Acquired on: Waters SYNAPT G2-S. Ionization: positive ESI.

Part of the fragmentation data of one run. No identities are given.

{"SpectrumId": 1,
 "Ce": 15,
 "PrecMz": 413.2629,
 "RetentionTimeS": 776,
 "MZ": [127.1238, 147.0803, 217.1080, 241.0402, 339.1543, 371.1552, 371.1657],
 "rel_int": [48, 60, 58, 100, 91, 42, 74]}

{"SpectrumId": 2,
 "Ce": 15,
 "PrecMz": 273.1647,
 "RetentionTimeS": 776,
 "MZ": [121.0846, 147.0750, 149.1287, 175.1343, 182.0931, 231.0998, 233.1484, 258.1829],
 "rel_int": [59, 85, 100, 67, 70, 85, 56, 56]}

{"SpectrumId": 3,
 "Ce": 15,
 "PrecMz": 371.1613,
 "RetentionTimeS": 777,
 "MZ": [111.8881, 126.1638, 128.0631, 175.1736, 221.2747, 223.0739, 241.8593, 256.0796, 269.8801, 281.9676, 294.1846, 306.6952, 312.8212, 321.8013, 322.3395, 322.8089, 330.8540, 368.7275],
 "rel_int": [32, 35, 54, 32, 32, 100, 32, 46, 32, 68, 36, 33, 39, 49, 38, 33, 38, 36]}

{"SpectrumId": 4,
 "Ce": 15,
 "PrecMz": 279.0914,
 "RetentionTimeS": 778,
 "MZ": [107.0581, 119.9092, 133.0862, 158.1058, 183.0352, 201.0457, 202.0502, 202.1216, 210.1289, 214.1218, 221.1231, 239.1293, 240.2628, 279.0884],
 "rel_int": [20, 37, 100, 19, 45, 84, 30, 28, 29, 23, 20, 31, 20, 93]}

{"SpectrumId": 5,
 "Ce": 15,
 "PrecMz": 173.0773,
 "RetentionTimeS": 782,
 "MZ": [115.1024, 118.0607, 128.1424, 133.0770, 135.0389, 142.0586, 158.0824, 158.0960, 160.0854, 161.1178],
 "rel_int": [64, 61, 68, 71, 68, 71, 68, 93, 100, 61]}

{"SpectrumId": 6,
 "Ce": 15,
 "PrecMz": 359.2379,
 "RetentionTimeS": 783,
 "MZ": [167.0442, 168.8424, 169.0959, 179.1689, 197.0764, 197.1162, 209.9080, 227.8313, 234.1025, 282.1398, 289.2571, 309.3146, 350.2679, 359.2358],
 "rel_int": [3, 3, 3, 3, 3, 5, 6, 4, 3, 5, 4, 6, 4, 100]}

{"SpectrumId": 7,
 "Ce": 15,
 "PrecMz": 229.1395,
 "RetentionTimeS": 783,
 "MZ": [118.0647, 124.0706, 132.0835, 144.0777, 145.0875, 146.0943, 148.0892, 159.0682, 159.0935, 174.1258, 189.1095, 190.1082, 196.0957, 201.1123, 213.0708, 215.0840, 215.1229],
 "rel_int": [80, 18, 49, 38, 24, 24, 42, 32, 19, 100, 19, 41, 28, 33, 24, 31, 21]}

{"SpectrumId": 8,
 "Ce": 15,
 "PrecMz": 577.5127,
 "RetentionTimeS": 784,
 "MZ": [124.0755, 135.1161, 188.8466, 199.1663, 240.2326, 355.0700, 403.3706, 418.0617, 439.3426, 446.1018, 478.8584, 514.0458, 536.9733, 577.5103],
 "rel_int": [52, 54, 34, 28, 34, 27, 21, 55, 34, 24, 34, 22, 27, 100]}

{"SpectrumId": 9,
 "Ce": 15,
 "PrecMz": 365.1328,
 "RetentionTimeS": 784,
 "MZ": [105.0342, 310.1161],
 "rel_int": [100, 83]}

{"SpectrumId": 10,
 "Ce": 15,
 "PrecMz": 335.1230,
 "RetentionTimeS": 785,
 "MZ": [114.0146, 150.1199, 154.0471, 160.1976, 163.9816, 175.9899, 209.9091, 211.1344, 218.1547, 220.8400, 223.7965, 225.0894, 267.0416, 282.6895, 283.8040, 314.2806, 324.1904, 335.1239],
 "rel_int": [41, 57, 33, 52, 49, 59, 83, 42, 100, 33, 85, 43, 35, 41, 43, 83, 43, 51]}

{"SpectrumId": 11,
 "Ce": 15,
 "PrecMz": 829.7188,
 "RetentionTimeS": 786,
 "MZ": [122.8491, 147.0637, 185.1172, 335.2133, 380.2842, 447.3048, 553.8491, 573.4822, 580.6233, 656.0601, 676.8239, 699.6240, 702.1003, 754.0955, 757.4986, 777.2102, 780.6506, 829.7135],
 "rel_int": [8, 28, 9, 8, 11, 9, 8, 8, 14, 10, 11, 8, 8, 29, 11, 15, 14, 100]}

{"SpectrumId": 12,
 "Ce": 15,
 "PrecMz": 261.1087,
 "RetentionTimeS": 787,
 "MZ": [119.0857, 167.0670, 188.1380, 202.0952, 208.0982, 216.0822],
 "rel_int": [31, 45, 59, 100, 53, 29]}

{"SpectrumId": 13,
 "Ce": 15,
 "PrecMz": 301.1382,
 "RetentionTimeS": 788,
 "MZ": [169.0995, 175.2254, 178.0727],
 "rel_int": [100, 100, 91]}

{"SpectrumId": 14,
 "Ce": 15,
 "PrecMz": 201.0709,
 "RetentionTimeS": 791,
 "MZ": [117.0578, 129.0345, 159.0870, 160.0880, 160.1067, 160.1105, 175.0924, 176.1031, 186.1221],
 "rel_int": [37, 77, 44, 83, 79, 100, 50, 33, 29]}

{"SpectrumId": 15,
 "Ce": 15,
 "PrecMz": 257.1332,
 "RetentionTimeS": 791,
 "MZ": [132.0580, 145.0754, 156.0663, 156.0787, 172.0872, 199.1188, 201.1126, 230.0746, 240.2706],
 "rel_int": [100, 57, 45, 38, 36, 38, 60, 90, 57]}

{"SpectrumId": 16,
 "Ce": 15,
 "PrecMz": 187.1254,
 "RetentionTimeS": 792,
 "MZ": [116.0482, 117.0578, 118.0640, 121.0767, 149.1016, 159.0876, 171.0763, 173.1074],
 "rel_int": [38, 45, 60, 100, 43, 48, 38, 43]}

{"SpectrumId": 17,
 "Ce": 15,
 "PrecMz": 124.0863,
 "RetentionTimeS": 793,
 "MZ": [101.8807, 105.8649, 111.9334, 124.0847],
 "rel_int": [20, 24, 17, 100]}

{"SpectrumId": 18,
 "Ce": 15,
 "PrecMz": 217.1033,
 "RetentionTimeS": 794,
 "MZ": [122.0675, 135.0921, 147.1055, 150.9917, 160.0860, 162.1253, 175.1069, 176.0886, 176.1142, 202.1341, 217.1036],
 "rel_int": [29, 48, 24, 31, 41, 41, 28, 38, 41, 40, 100]}

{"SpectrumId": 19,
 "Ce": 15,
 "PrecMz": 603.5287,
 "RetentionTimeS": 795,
 "MZ": [135.0041, 180.1809, 247.2427, 258.0830, 317.1331, 322.1152, 352.1606, 353.6798, 373.1642, 395.2542, 399.1301, 407.9287, 435.1949, 463.8469, 535.4396, 562.4883, 592.7218, 603.5274],
 "rel_int": [17, 22, 12, 18, 21, 16, 17, 13, 16, 21, 15, 12, 34, 12, 17, 18, 25, 100]}

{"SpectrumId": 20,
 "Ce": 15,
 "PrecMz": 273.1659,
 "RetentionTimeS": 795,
 "MZ": [107.0623, 131.0567, 148.0826, 150.1154, 158.0958, 174.1076, 177.1489, 209.1038, 213.1144, 221.1459, 229.1275, 273.1669],
 "rel_int": [13, 13, 11, 24, 12, 21, 16, 19, 40, 13, 13, 100]}

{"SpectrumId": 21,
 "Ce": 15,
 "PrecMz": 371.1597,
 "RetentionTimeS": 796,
 "MZ": [238.1098, 273.1681, 310.3135, 329.2461, 371.1575],
 "rel_int": [42, 18, 40, 19, 100]}

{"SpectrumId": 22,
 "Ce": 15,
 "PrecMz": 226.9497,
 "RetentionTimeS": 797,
 "MZ": [124.0856, 131.0632, 140.8354, 141.0848, 143.1130, 148.0854, 160.1225, 164.1720, 172.1115, 175.9176, 184.2079, 185.0881, 195.0932, 196.0836, 200.1163, 208.1936, 212.7754, 213.1891],
 "rel_int": [85, 46, 83, 55, 58, 65, 57, 54, 49, 52, 90, 46, 67, 78, 43, 100, 64, 46]}

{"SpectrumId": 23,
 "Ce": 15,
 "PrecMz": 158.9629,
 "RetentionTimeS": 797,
 "MZ": [105.0423, 106.2557, 129.0467, 130.4319, 130.4759],
 "rel_int": [64, 100, 82, 54, 71]}

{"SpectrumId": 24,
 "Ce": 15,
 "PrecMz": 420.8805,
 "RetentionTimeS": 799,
 "MZ": [109.0662, 142.9362, 146.9822, 149.0244, 158.9634, 177.1104, 186.0844, 203.1509, 216.2167, 226.9528, 287.1944, 300.2679, 321.1393, 341.2539, 341.2642, 342.2647, 381.1605, 388.8129],
 "rel_int": [39, 44, 46, 47, 100, 27, 53, 41, 69, 27, 47, 31, 24, 56, 93, 69, 44, 49]}

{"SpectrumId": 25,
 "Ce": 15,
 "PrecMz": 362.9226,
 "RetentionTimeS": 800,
 "MZ": [117.0574, 136.1114, 142.0128, 142.1863, 144.8470, 155.0579, 158.9640, 162.9412, 170.9797, 195.2030, 203.0543, 210.1030, 225.1095, 236.0991, 247.1325, 304.2442, 322.1740, 323.8645],
 "rel_int": [68, 30, 32, 32, 32, 87, 83, 62, 83, 100, 55, 43, 40, 72, 30, 51, 36, 64]}

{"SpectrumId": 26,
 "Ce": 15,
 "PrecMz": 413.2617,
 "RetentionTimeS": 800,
 "MZ": [111.0644, 125.0696, 155.0446, 162.9402, 166.0829, 166.0982, 180.9849, 208.1064, 214.0960, 232.1113, 249.1323, 250.1116, 311.0619, 324.1916, 345.1545, 366.2759, 371.1612, 373.1642],
 "rel_int": [41, 29, 57, 33, 35, 56, 28, 55, 30, 25, 33, 34, 25, 32, 25, 29, 100, 33]}

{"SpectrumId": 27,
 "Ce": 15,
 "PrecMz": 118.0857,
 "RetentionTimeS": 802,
 "MZ": [107.0733, 118.0858],
 "rel_int": [49, 100]}

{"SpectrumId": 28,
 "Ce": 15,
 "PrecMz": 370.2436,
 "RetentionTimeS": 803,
 "MZ": [116.9309, 124.0860, 140.9164, 142.9057, 144.9084, 174.9109, 179.8857, 180.8593, 186.9210, 190.9003, 214.9165, 220.9021, 228.8464, 235.8578, 237.9354, 248.7979, 252.8277, 286.8695],
 "rel_int": [16, 17, 62, 35, 20, 33, 15, 24, 18, 18, 100, 19, 16, 28, 20, 18, 16, 18]}

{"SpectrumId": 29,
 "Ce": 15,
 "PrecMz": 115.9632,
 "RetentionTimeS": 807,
 "MZ": [115.0556],
 "rel_int": [100]}

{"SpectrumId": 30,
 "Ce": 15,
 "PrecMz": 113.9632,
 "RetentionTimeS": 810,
 "MZ": [100.2750, 103.1344, 103.8932, 104.2476, 104.7189, 105.5506, 106.8990, 107.7146, 107.8083, 109.6696],
 "rel_int": [100, 57, 29, 39, 41, 34, 34, 35, 71, 31]}

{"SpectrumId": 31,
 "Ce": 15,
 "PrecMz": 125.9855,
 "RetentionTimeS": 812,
 "MZ": [105.2847, 116.1068],
 "rel_int": [100, 17]}

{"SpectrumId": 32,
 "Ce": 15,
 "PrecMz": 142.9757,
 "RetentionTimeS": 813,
 "MZ": [100.1252, 101.9603, 103.0292, 105.1163, 110.1474, 114.0702, 115.9096, 116.9003, 117.0659, 119.8718, 126.8615, 129.1686, 132.0271, 132.8962, 136.8939, 139.1858, 140.1444],
 "rel_int": [67, 29, 100, 27, 27, 31, 29, 37, 47, 59, 86, 88, 35, 33, 41, 27, 29]}

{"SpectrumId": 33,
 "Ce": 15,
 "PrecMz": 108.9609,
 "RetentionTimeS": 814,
 "MZ": [108.3470],
 "rel_int": [100]}

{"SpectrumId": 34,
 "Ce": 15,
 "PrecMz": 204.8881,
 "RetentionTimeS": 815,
 "MZ": [100.9593, 105.9220, 107.0493, 113.9656, 121.9159, 124.9621, 124.9877, 126.9590, 131.0370, 132.9025, 138.9629, 141.9071, 160.9061, 167.9144, 172.1135, 176.8988, 178.8928, 190.8036],
 "rel_int": [100, 69, 33, 40, 40, 29, 56, 54, 33, 29, 60, 54, 73, 35, 33, 54, 46, 40]}

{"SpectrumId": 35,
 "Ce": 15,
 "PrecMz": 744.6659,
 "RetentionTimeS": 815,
 "MZ": [187.1412, 312.1210, 316.8844, 352.0536, 396.2288, 465.2877, 513.6275, 519.3720, 534.6573, 554.6273, 618.4813, 630.5944, 639.4170, 649.6382, 655.8416, 672.6857, 698.5990, 712.6196],
 "rel_int": [47, 100, 47, 87, 57, 38, 79, 47, 62, 45, 57, 40, 40, 38, 45, 60, 47, 45]}

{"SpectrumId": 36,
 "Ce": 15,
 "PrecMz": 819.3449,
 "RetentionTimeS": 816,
 "MZ": [118.0404, 166.0843, 187.1474, 256.1472, 266.1283, 470.4198, 514.9821, 542.6329, 648.8469, 666.8694, 697.5635, 700.4318, 706.3903, 709.1310, 727.4700, 730.8627, 741.3647, 778.4472],
 "rel_int": [23, 32, 24, 27, 25, 24, 37, 29, 55, 24, 33, 29, 53, 23, 23, 100, 29, 41]}

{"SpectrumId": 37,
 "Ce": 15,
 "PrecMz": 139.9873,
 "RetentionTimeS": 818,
 "MZ": [100.9557, 102.0118],
 "rel_int": [46, 100]}

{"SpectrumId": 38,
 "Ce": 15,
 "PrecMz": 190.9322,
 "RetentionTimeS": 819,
 "MZ": [107.0487, 110.9634, 112.9680, 115.9680, 134.8913, 135.0440, 138.0680, 141.9441, 150.9124, 174.8725],
 "rel_int": [28, 23, 28, 28, 28, 100, 30, 47, 25, 33]}

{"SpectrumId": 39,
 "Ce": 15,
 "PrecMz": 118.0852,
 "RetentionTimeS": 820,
 "MZ": [118.0853],
 "rel_int": [100]}

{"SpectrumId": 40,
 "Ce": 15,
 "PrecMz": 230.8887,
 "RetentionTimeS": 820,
 "MZ": [100.9470, 112.9204, 114.9566, 122.9726, 131.9077, 132.1037, 132.9027, 134.8925, 143.0848, 149.9060, 150.9125, 150.9446, 152.9504, 157.8758, 168.9217, 168.9278, 209.8694, 214.8599],
 "rel_int": [11, 11, 10, 10, 14, 13, 100, 22, 10, 15, 56, 14, 13, 16, 10, 20, 11, 12]}

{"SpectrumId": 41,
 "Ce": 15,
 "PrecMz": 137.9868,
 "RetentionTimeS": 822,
 "MZ": [107.9500, 117.8403, 123.1170, 134.0942],
 "rel_int": [76, 100, 64, 56]}

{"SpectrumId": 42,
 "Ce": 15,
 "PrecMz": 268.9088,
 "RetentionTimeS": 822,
 "MZ": [112.8967, 113.9682, 132.9015, 132.9058, 133.9039, 144.9043, 149.9060, 150.9219, 152.9600, 153.9160, 160.8818, 166.9323, 180.9152, 198.8654, 199.8746, 222.8196, 226.9261, 252.8425],
 "rel_int": [33, 98, 70, 66, 100, 42, 35, 42, 45, 38, 39, 48, 41, 49, 44, 33, 57, 43]}

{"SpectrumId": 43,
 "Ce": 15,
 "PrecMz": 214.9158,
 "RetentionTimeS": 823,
 "MZ": [101.9377, 106.9537, 114.9178, 116.9428, 126.9701, 127.0534, 132.9552, 136.9294, 137.9183, 140.9460, 142.1563, 164.9503, 166.0785, 176.8985, 208.8835, 209.8692],
 "rel_int": [29, 48, 37, 26, 23, 35, 25, 69, 23, 25, 22, 25, 34, 100, 23, 43]}

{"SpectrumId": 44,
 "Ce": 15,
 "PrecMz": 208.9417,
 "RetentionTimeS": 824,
 "MZ": [104.9605, 132.9031, 139.9622, 140.9593, 142.9015, 146.9102, 149.9030, 149.9080, 150.9091, 150.9136, 152.0610, 167.9141, 168.9185, 171.8558, 181.0622, 184.9715, 195.8431],
 "rel_int": [21, 100, 9, 19, 9, 7, 47, 57, 17, 31, 9, 40, 12, 7, 7, 17, 26]}

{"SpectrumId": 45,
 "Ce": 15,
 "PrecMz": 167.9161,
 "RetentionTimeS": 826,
 "MZ": [110.9596, 112.9553, 128.0635, 130.9681, 152.1406, 155.0714, 155.1463],
 "rel_int": [100, 56, 71, 97, 63, 67, 52]}

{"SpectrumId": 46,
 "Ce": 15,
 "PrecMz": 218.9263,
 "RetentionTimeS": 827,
 "MZ": [118.9173, 120.9521, 133.9102, 134.9193, 136.9319, 138.9617, 139.0637, 139.9625, 140.9588, 146.9212, 150.9137, 151.9244, 168.9240, 174.9869, 175.0369, 190.8971],
 "rel_int": [23, 100, 15, 15, 22, 22, 12, 12, 33, 38, 23, 19, 18, 32, 15, 25]}

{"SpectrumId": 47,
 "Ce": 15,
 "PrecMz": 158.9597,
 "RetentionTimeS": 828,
 "MZ": [150.9154],
 "rel_int": [100]}

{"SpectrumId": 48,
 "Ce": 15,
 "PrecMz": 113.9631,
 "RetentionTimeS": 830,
 "MZ": [100.2727, 101.6573, 101.7727, 103.4767, 103.5626, 104.8404, 107.2405],
 "rel_int": [62, 100, 59, 72, 52, 66, 83]}

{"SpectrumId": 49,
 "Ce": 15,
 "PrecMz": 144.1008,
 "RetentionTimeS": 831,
 "MZ": [144.0990],
 "rel_int": [100]}

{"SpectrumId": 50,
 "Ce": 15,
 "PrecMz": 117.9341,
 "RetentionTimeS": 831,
 "MZ": [118.0651],
 "rel_int": [100]}

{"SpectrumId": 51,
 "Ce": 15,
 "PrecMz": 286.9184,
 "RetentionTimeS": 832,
 "MZ": [113.9073, 157.8983, 171.8550, 171.9156, 172.8582, 197.8477, 198.8629, 209.8700, 209.8747, 210.8695, 210.8794, 212.8719, 227.8821, 229.8788, 230.8782, 245.8026, 250.9002, 270.9666],
 "rel_int": [7, 7, 13, 10, 8, 8, 9, 100, 52, 31, 17, 22, 45, 15, 9, 7, 11, 9]}

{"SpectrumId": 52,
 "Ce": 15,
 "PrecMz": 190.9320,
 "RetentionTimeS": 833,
 "MZ": [110.0804, 114.9525, 116.0493, 126.1157, 130.9031, 131.9585, 132.9038, 138.0660, 138.1328, 150.9137, 165.1296, 166.0841, 169.0359, 173.0685, 175.8020, 182.9045, 183.2357],
 "rel_int": [76, 100, 36, 43, 39, 69, 95, 45, 40, 43, 36, 38, 40, 36, 36, 36, 45]}

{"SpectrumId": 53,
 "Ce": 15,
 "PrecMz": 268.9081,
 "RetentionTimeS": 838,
 "MZ": [131.8941, 132.9043, 149.9023, 150.9887, 151.9115, 166.9318, 168.9227, 187.1110, 190.8654, 192.9365, 199.9081, 209.2395, 210.8772, 227.8829, 228.8925, 231.8161, 233.0410, 259.8176],
 "rel_int": [62, 54, 52, 49, 52, 91, 42, 100, 49, 48, 54, 52, 61, 59, 43, 57, 46, 58]}

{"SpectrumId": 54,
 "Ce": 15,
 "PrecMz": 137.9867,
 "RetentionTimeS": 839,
 "MZ": [125.0444],
 "rel_int": [100]}

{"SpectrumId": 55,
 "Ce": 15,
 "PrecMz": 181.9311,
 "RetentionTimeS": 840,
 "MZ": [103.0087, 107.0487, 120.9497, 132.9048, 146.0152, 155.1149],
 "rel_int": [77, 42, 49, 77, 100, 72]}

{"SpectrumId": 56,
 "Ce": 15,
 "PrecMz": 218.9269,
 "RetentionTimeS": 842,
 "MZ": [111.8963, 113.9657, 118.9204, 119.9713, 120.9516, 128.0649, 133.9107, 136.9297, 136.9917, 138.9653, 140.9588, 150.9137, 155.9637, 155.9926, 171.8591, 180.9857, 181.9867, 196.1599],
 "rel_int": [29, 72, 69, 23, 31, 32, 100, 54, 28, 54, 51, 28, 24, 35, 28, 30, 35, 34]}

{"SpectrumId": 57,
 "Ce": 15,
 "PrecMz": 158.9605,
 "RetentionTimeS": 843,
 "MZ": [103.0069, 118.1588, 120.0432],
 "rel_int": [77, 100, 100]}

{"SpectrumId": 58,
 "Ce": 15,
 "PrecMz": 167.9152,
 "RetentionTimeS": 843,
 "MZ": [109.9558, 112.9565, 132.9036],
 "rel_int": [65, 62, 100]}

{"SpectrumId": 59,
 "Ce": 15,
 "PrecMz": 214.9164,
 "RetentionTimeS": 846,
 "MZ": [101.9376, 111.8681, 118.9180, 128.9054, 131.9471, 133.8806, 133.9097, 134.9448, 136.9400, 140.9615, 150.9138, 168.9213, 185.9194],
 "rel_int": [98, 57, 36, 41, 39, 41, 41, 64, 34, 100, 55, 95, 52]}

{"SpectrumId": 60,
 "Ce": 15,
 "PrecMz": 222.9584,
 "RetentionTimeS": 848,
 "MZ": [130.9102, 132.9022, 133.9100, 134.8952, 138.9629, 148.9197, 149.9053, 150.9138, 151.9224, 157.9149, 164.9596, 167.9116, 167.9184, 180.9830, 181.9900, 190.9328, 191.7760, 204.9136],
 "rel_int": [25, 86, 95, 32, 20, 15, 100, 21, 62, 18, 14, 37, 99, 16, 15, 34, 29, 19]}

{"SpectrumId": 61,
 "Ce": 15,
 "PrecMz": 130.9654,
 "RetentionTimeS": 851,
 "MZ": [116.7898],
 "rel_int": [100]}

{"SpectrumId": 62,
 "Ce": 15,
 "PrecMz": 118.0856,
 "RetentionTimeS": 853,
 "MZ": [118.0854],
 "rel_int": [100]}

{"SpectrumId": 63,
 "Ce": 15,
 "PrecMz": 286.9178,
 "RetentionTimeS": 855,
 "MZ": [162.9169, 166.9334, 171.8596, 180.9184, 192.8688, 203.9257, 209.8727, 209.9366, 209.9447, 210.8723, 211.8688, 211.8784, 216.9378, 227.8794, 227.8852, 229.8729, 229.8787, 245.8943],
 "rel_int": [6, 5, 9, 6, 15, 6, 100, 5, 8, 13, 6, 7, 5, 11, 10, 5, 14, 15]}

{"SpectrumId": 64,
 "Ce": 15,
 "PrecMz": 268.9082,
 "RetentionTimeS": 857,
 "MZ": [111.8906, 120.9863, 123.0116, 127.9890, 132.9030, 134.8932, 149.9016, 159.0871, 164.9287, 180.9202, 185.8795, 188.8765, 199.2546, 210.8764, 216.0214, 223.7415, 231.8318, 237.1885],
 "rel_int": [35, 36, 32, 50, 64, 32, 66, 31, 100, 64, 31, 34, 61, 99, 53, 53, 61, 53]}

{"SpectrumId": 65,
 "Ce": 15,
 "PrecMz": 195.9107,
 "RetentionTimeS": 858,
 "MZ": [108.0507, 108.0780, 117.9333, 118.9197, 120.9529, 132.9011, 138.9513, 138.9616, 139.9478, 139.9612, 145.1016, 149.0163, 156.9729, 160.9172, 161.9143, 163.8499, 181.9370],
 "rel_int": [30, 27, 36, 27, 100, 29, 23, 18, 22, 22, 30, 25, 18, 35, 25, 36, 29]}

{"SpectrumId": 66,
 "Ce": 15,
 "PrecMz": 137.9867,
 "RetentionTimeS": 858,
 "MZ": [138.0535],
 "rel_int": [100]}

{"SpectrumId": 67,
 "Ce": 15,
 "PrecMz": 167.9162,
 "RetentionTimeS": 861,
 "MZ": [112.9555, 118.9206, 127.0536, 130.9670, 135.9559, 138.0705],
 "rel_int": [90, 100, 92, 35, 58, 48]}

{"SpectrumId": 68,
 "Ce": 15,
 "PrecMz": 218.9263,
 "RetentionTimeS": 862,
 "MZ": [116.9309, 118.0665, 118.9181, 120.9550, 135.1506, 136.9295, 143.8568, 148.9371, 151.9235, 154.8973, 156.8889, 163.9058, 170.9246, 179.9173, 181.9162],
 "rel_int": [63, 22, 79, 42, 38, 23, 23, 35, 23, 44, 19, 38, 88, 19, 100]}

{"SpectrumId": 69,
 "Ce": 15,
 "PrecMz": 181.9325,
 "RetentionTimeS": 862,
 "MZ": [100.0672, 103.0102, 122.9389, 123.9481, 142.0756, 145.0307, 168.9242, 169.9451],
 "rel_int": [36, 49, 56, 38, 77, 67, 67, 100]}

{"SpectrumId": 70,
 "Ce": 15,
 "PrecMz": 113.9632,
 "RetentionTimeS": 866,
 "MZ": [103.0319],
 "rel_int": [100]}

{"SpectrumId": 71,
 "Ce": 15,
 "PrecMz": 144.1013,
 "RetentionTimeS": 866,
 "MZ": [119.0841, 144.1003],
 "rel_int": [35, 100]}

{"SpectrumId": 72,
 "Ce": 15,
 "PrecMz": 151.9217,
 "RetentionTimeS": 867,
 "MZ": [152.0621],
 "rel_int": [100]}

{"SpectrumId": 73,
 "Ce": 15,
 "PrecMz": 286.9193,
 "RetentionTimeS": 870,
 "MZ": [134.9016, 150.9109, 166.9329, 172.8454, 191.8607, 192.8690, 209.8709, 210.8704, 211.8465, 212.8698, 227.8786, 227.8847, 228.8836, 228.8922, 231.8604, 249.8636, 251.8992, 260.0241],
 "rel_int": [9, 10, 12, 9, 8, 23, 100, 18, 8, 9, 10, 15, 7, 8, 10, 10, 8, 12]}

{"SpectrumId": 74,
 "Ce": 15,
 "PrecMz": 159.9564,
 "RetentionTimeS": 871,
 "MZ": [124.8857],
 "rel_int": [100]}
